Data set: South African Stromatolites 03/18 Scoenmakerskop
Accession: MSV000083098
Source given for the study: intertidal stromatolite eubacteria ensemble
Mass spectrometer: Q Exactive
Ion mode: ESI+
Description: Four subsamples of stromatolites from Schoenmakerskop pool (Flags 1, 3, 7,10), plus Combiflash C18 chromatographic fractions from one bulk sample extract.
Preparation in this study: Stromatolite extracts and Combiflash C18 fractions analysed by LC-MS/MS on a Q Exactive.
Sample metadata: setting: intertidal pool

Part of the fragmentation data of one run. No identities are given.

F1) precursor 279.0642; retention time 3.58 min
strong (>30%): 142.939 279.064
medium (5-30%): 80.948
weak (<5%): 149.024

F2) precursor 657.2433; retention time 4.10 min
strong (>30%): 201.007 287.132 301.148 329.143 347.154 449.185 463.201
medium (5-30%): 170.997 182.997 219.018 237.027 243.018 245.121 247.013 261.029 265.023 279.039 283.138 305.142 319.158 431.174 491.197

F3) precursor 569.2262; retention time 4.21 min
strong (>30%): 158.997 177.007 287.132 293.055 523.222
medium (5-30%): 98.975 112.991 116.986 131.002 149.012 173.012 185.013 191.022 199.028 203.023 217.039 219.018 237.028 275.044 305.142 311.065 347.153

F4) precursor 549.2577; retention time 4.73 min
strong (>30%): 158.997 177.007 275.044 285.175 293.055 303.184 327.185 503.253
medium (5-30%): 98.975 112.991 116.986 131.002 149.012 173.012 185.012 199.027 203.023 219.018 237.029 316.072 345.199 447.226

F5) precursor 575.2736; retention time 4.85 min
strong (>30%): 158.997 177.007 275.044 293.055 311.190 353.200 529.268
medium (5-30%): 98.975 112.991 116.986 131.002 149.012 173.012 185.012 199.028 203.023 217.039 219.018 293.180 311.066 329.200 473.243

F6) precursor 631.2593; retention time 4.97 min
strong (>30%): 509.256 631.259
medium (5-30%): 523.236 534.263 537.251 551.266 552.274
weak (<5%): 180.088 188.124 195.056 204.223 207.788 409.236 481.259 493.257 563.316 594.636 602.412

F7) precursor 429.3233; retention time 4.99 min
strong (>30%): 83.049 152.107
medium (5-30%): 278.223
weak (<5%): 83.011

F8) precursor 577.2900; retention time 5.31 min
strong (>30%): 158.997 177.007 199.028 275.044 293.055 313.205 331.216 355.216 531.284
medium (5-30%): 98.975 112.991 116.986 131.002 149.012 173.012 185.012 191.023 203.022 219.018 237.029 295.194 311.065

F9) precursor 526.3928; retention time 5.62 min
strong (>30%): 428.426 446.436
medium (5-30%): 526.393

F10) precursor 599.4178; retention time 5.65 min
strong (>30%): 325.205 535.405 553.414
medium (5-30%): 295.196 307.194 319.194 327.220 337.204 339.221 353.238 361.240 373.244 379.252 391.253 416.969 499.384 517.392 533.389 551.399 599.421
weak (<5%): 306.182 387.659

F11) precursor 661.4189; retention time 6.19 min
strong (>30%): 407.320 423.311 425.330 437.332 451.346 453.361 471.373 615.416
medium (5-30%): 119.123 379.289 409.297 421.337 439.346 441.327 469.356 555.395 597.398 633.424 654.622 661.416
weak (<5%): 96.045

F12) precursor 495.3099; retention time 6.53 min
strong (>30%): 142.939 495.310
weak (<5%): 191.074

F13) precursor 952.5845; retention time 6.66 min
strong (>30%): 137.060 249.149 267.160 313.274 561.415
medium (5-30%): 95.086 185.133 203.144 213.128 221.154 323.185 593.443
weak (<5%): 91.905 107.086 109.102 111.044 125.060 175.148 231.137 257.245 313.238 775.704

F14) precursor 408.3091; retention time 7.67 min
strong (>30%): 81.019 94.026 221.175 250.178
medium (5-30%): 78.910 108.042 122.058 136.074 150.089 164.105 178.120 179.129 184.885 192.135 206.117 206.152 248.163 266.173 400.127

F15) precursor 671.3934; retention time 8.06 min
strong (>30%): 142.939 671.392
medium (5-30%): 113.964 211.931
weak (<5%): 190.194 234.946 314.268 396.997 620.715

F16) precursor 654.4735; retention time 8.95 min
strong (>30%): 556.507
medium (5-30%): 264.270 308.256 368.223 554.492 636.463 654.481
weak (<5%): 93.070 288.267 311.258 330.277 410.234 572.500

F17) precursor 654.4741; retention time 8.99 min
strong (>30%): 556.507
medium (5-30%): 264.269 308.255 368.224 636.465
weak (<5%): 91.906 309.240 330.277 554.490 572.500 580.264 654.482

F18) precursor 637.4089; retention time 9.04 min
strong (>30%): 637.408
medium (5-30%): 379.190 395.185 619.496
weak (<5%): 91.907 95.086 150.811 168.954 287.196 303.191 336.252 350.252 369.271 396.356 407.162 434.261

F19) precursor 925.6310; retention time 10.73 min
strong (>30%): 925.626
medium (5-30%): 539.206 615.229 647.248
weak (<5%): 95.086 347.094 361.107 365.107 367.822 509.015 915.275

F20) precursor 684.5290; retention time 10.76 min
strong (>30%): 444.320 684.529
medium (5-30%): 430.304

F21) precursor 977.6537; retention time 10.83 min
strong (>30%): 977.652
medium (5-30%): 91.906 815.598
weak (<5%): 209.068 270.780 352.402 365.106 775.634

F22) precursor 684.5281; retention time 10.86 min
strong (>30%): 444.320 684.528
medium (5-30%): 430.305
weak (<5%): 89.068 91.902 91.907 226.156 234.751 299.341 305.077

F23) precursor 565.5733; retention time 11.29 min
strong (>30%): 281.295 282.279 310.311
medium (5-30%): 299.306 309.327 327.337 565.576

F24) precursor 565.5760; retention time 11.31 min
strong (>30%): 282.279 309.327 310.311
medium (5-30%): 281.295 299.306 327.337

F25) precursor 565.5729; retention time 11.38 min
strong (>30%): 282.279 310.311
medium (5-30%): 281.296 299.306 309.327 327.338 565.573
weak (<5%): 309.360

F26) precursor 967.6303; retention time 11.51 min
strong (>30%): 685.383 967.634
medium (5-30%): 85.028 405.140 721.320

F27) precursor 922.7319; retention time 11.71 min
strong (>30%): 922.735
medium (5-30%): 199.058 217.068 541.372
weak (<5%): 91.904 308.680 431.798 472.347 662.811

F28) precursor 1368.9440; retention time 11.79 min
strong (>30%): 439.204 495.267 551.329 607.391 663.454
medium (5-30%): 327.078 383.140
weak (<5%): 91.906 246.307 439.144 468.055 607.299 1164.075 1184.141

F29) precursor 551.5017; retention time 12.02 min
strong (>30%): 551.501
medium (5-30%): 129.102
weak (<5%): 84.081 88.911

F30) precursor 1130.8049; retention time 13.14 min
strong (>30%): 1130.807
medium (5-30%): 203.052 305.085 415.158 433.168 796.516
weak (<5%): 201.037 236.043 259.079 275.074 727.319

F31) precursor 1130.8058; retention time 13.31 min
strong (>30%): 1130.807
medium (5-30%): 91.903 203.052 259.078 287.074 305.084 415.156 433.166 603.209 1024.963
weak (<5%): 91.908

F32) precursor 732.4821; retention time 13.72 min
strong (>30%): 166.975 436.211 732.482
weak (<5%): 172.153 181.986 436.156 536.470 674.473 682.529

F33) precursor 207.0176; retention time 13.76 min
strong (>30%): 115.964 133.975
medium (5-30%): 116.972 156.991 165.991 184.002
weak (<5%): 165.114 207.018
